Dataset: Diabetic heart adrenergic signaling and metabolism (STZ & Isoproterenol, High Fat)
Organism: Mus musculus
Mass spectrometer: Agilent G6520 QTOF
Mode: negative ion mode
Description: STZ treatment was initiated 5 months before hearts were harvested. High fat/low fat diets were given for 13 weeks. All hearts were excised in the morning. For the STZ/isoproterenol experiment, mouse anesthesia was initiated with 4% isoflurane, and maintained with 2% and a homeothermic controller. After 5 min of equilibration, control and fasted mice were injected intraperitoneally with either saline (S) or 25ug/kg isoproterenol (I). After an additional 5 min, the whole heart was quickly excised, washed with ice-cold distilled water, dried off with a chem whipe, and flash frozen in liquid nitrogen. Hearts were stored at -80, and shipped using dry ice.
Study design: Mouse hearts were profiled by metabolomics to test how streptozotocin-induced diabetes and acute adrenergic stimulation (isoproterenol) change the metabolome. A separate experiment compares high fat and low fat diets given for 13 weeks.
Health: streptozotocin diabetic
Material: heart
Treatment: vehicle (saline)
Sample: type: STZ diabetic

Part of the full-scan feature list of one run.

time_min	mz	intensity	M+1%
20.74	390.850	2.8e3	25
20.74	235.901	1.7e3	-
20.74	334.856	1.2e3	-
20.77	372.840	3.6e3	-
20.77	330.882	2.4e3	21
20.77	432.805	1.9e3	-
20.77	152.918	1.1e3	-
20.77	307.063	8.6e2	-
20.79	200.935	8.6e2	-
20.80	194.895	3.3e3	-
20.80	253.910	8.5e2	-
20.80	291.069	8.5e2	-
20.84	198.937	1.5e3	-
20.85	262.992	3.4e3	-
20.87	384.949	1.2e3	-
20.89	116.944	9.1e2	-
20.89	449.271	8.5e2	-
20.90	307.064	1.2e3	-
20.90	260.901	1.0e3	-
20.92	272.074	9.0e2	-
20.97	338.878	1.1e3	-
20.99	116.949	1.1e3	-
21.00	274.869	1.3e3	-
21.02	122.960	1.5e3	-
21.04	487.263	1.3e3	-
21.04	112.930	1.1e3	-
21.07	396.844	1.3e3	-
21.10	116.943	1.2e3	-
21.12	257.911	1.1e3	-
21.12	332.845	9.5e2	-
21.12	337.880	8.6e2	-
21.14	364.872	1.7e3	-
21.14	156.933	1.2e3	-
21.14	335.885	8.4e2	-
21.15	136.928	2.6e3	-
21.15	173.947	1.3e3	-
21.17	288.896	3.8e3	-
21.17	214.902	1.9e3	-
21.19	310.887	1.9e3	-
21.19	198.942	1.6e3	-
